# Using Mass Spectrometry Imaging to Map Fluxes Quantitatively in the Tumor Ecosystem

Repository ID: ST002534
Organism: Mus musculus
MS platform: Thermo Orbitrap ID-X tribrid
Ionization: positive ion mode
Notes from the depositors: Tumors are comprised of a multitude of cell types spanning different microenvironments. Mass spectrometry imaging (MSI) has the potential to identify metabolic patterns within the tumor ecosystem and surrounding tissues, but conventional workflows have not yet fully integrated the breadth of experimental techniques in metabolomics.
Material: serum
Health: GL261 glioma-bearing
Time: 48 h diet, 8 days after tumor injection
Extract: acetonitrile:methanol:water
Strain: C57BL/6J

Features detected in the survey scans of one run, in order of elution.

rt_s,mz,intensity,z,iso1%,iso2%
863,412.873,5.2e4,-,-,-
863,434.855,3.5e4,-,-,-
863,176.966,2.4e4,-,-,-
863,414.849,1.6e4,-,-,-
863,436.831,1.4e4,-,-,-
863,454.829,9.0e3,-,-,-
863,648.775,7.9e3,-,-,-
863,292.904,7.7e3,-,-,-
863,296.876,6.5e3,-,-,-
863,274.894,5.3e3,-,-,-
863,670.756,5.0e3,-,-,-
863,216.925,4.6e3,-,-,-
865,390.891,1.8e4,-,-,-
865,588.837,1.7e4,-,-,-
865,456.837,1.5e4,-,-,-
865,610.819,1.5e4,-,-,-
865,632.801,8.9e3,-,-,-
865,566.855,8.5e3,-,-,-
865,612.795,6.6e3,-,-,-
865,590.813,6.5e3,-,-,-
865,742.819,5.5e3,-,-,-
865,432.847,4.9e3,-,-,-
865,612.782,4.7e3,-,-,-
865,476.811,4.0e3,-,-,-
865,150.066,3.7e3,-,-,-
865,127.075,3.2e3,-,-,-
867,764.800,7.7e3,-,-,-
867,182.118,4.0e3,-,-,-
867,95.997,3.8e3,-,-,-
872,277.977,1.1e5,1,4,-
872,302.896,6.5e3,-,-,-
872,462.845,6.5e3,-,-,-
872,137.060,4.0e3,-,-,-
874,128.954,8.5e4,-,-,-
874,236.950,7.2e4,-,-,-
874,264.899,1.9e4,-,-,-
874,440.863,1.8e4,-,-,-
874,640.785,4.9e3,-,-,-
874,460.850,4.8e3,-,-,-
874,286.881,4.7e3,-,-,-
874,320.894,3.7e3,-,-,-
876,235.966,1.6e5,-,-,-
876,253.977,5.4e3,-,-,-
876,214.099,4.7e3,-,-,-
876,792.791,4.6e3,-,-,-
876,478.848,4.2e3,-,-,-
876,165.113,3.7e3,-,-,-
878,212.089,5.4e3,-,-,-
878,198.948,3.8e3,-,-,-
878,257.149,3.4e3,-,-,-
881,176.967,3.2e4,-,-,-
881,144.979,6.7e3,-,-,-
881,178.950,3.3e3,-,-,-
881,155.082,3.3e3,-,-,-
883,260.970,6.2e3,-,-,-
883,125.038,3.9e3,-,-,-
883,201.160,3.4e3,-,-,-
887,174.077,4.7e3,-,-,-
890,225.196,4.3e3,-,-,-
892,97.005,5.7e3,-,-,-
892,115.096,4.1e3,-,-,-
894,212.101,4.6e3,-,-,-
894,179.118,4.6e3,-,-,-
894,373.322,4.0e3,-,-,-
894,194.154,3.6e3,-,-,-
894,119.060,3.4e3,-,-,-
894,126.074,3.3e3,-,-,-
896,154.097,4.6e3,-,-,-
896,146.984,4.5e3,-,-,-
896,121.089,4.3e3,-,-,-
896,271.227,4.2e3,-,-,-
896,435.930,3.8e3,-,-,-
896,182.092,3.4e3,-,-,-
899,572.850,5.0e3,-,-,-
899,142.123,4.9e3,-,-,-
899,127.075,4.6e3,-,-,-
899,279.960,4.5e3,-,-,-
899,269.211,4.2e3,-,-,-
899,400.244,4.2e3,-,-,-
899,135.055,3.9e3,-,-,-
901,308.091,6.6e3,-,-,-
901,278.919,6.2e3,-,-,-
901,225.127,4.2e3,-,-,-
903,880.827,5.6e3,-,-,-
903,132.081,5.5e3,-,-,-
903,176.980,4.5e3,-,-,-
906,792.759,4.5e3,-,-,-
906,99.067,3.9e3,-,-,-
908,184.133,3.9e3,-,-,-
908,359.926,3.6e3,-,-,-
910,208.133,4.4e3,-,-,-
910,209.165,4.0e3,-,-,-
910,137.060,3.9e3,-,-,-
910,151.075,3.4e3,-,-,-
912,393.920,3.4e4,-,-,-
912,209.117,4.3e3,-,-,-
912,122.970,4.3e3,-,-,-
915,478.848,4.1e3,-,-,-
915,193.159,3.9e3,-,-,-
915,155.091,3.9e3,-,-,-
